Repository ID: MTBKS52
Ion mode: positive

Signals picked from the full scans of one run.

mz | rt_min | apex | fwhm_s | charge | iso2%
611.479 | 16.13 | 1.1e1 | 3 | - | -
616.539 | 16.14 | 6.0e1 | 14 | - | -
589.513 | 16.14 | 3.1e1 | 8 | - | -
770.690 | 16.14 | 1.3e1 | 3 | - | -
701.635 | 16.15 | 2.4e1 | 4 | - | -
250.176 | 16.15 | 1.4e1 | 4 | - | -
301.137 | 16.15 | 1.4e1 | 4 | - | -
676.625 | 16.16 | 5.8e1 | 16 | - | -
536.489 | 16.16 | 5.4e1 | 11 | 1 | -
603.526 | 16.16 | 4.6e1 | 7 | - | -
441.290 | 16.16 | 3.2e1 | 4 | - | -
542.528 | 16.16 | 3.2e1 | 7 | - | -
720.659 | 16.16 | 3.0e1 | 6 | - | -
124.091 | 16.16 | 1.3e1 | 14 | - | -
257.130 | 16.16 | 8.6e0 | 3 | - | -
607.552 | 16.17 | 5.1e1 | 17 | - | -
581.544 | 16.17 | 4.9e1 | 9 | - | -
690.638 | 16.17 | 4.2e1 | 7 | - | -
569.553 | 16.17 | 3.4e1 | 16 | - | -
575.494 | 16.17 | 3.3e1 | 11 | - | -
549.481 | 16.17 | 3.2e1 | 6 | - | -
544.449 | 16.17 | 2.3e1 | 9 | - | -
737.649 | 16.17 | 1.6e1 | 5 | - | -
630.551 | 16.18 | 6.0e1 | 22 | - | -
659.590 | 16.18 | 3.8e1 | 9 | - | -
611.587 | 16.18 | 2.9e1 | 4 | - | -
654.529 | 16.18 | 2.4e1 | 6 | - | -
744.668 | 16.18 | 2.3e1 | 7 | - | -
655.571 | 16.18 | 2.3e1 | 4 | - | -
182.189 | 16.18 | 2.2e1 | 12 | - | -
588.504 | 16.19 | 5.4e1 | 10 | - | -
593.550 | 16.19 | 4.9e1 | 7 | - | -
672.603 | 16.19 | 4.1e1 | 12 | - | -
586.508 | 16.19 | 3.6e1 | 5 | - | -
523.467 | 16.19 | 3.3e1 | 14 | - | -
561.472 | 16.19 | 3.2e1 | 8 | - | -
743.660 | 16.19 | 2.2e1 | 5 | - | -
635.578 | 16.19 | 4.7e1 | 5 | - | -
718.653 | 16.19 | 3.6e1 | 6 | - | -
546.467 | 16.19 | 3.3e1 | 11 | - | -
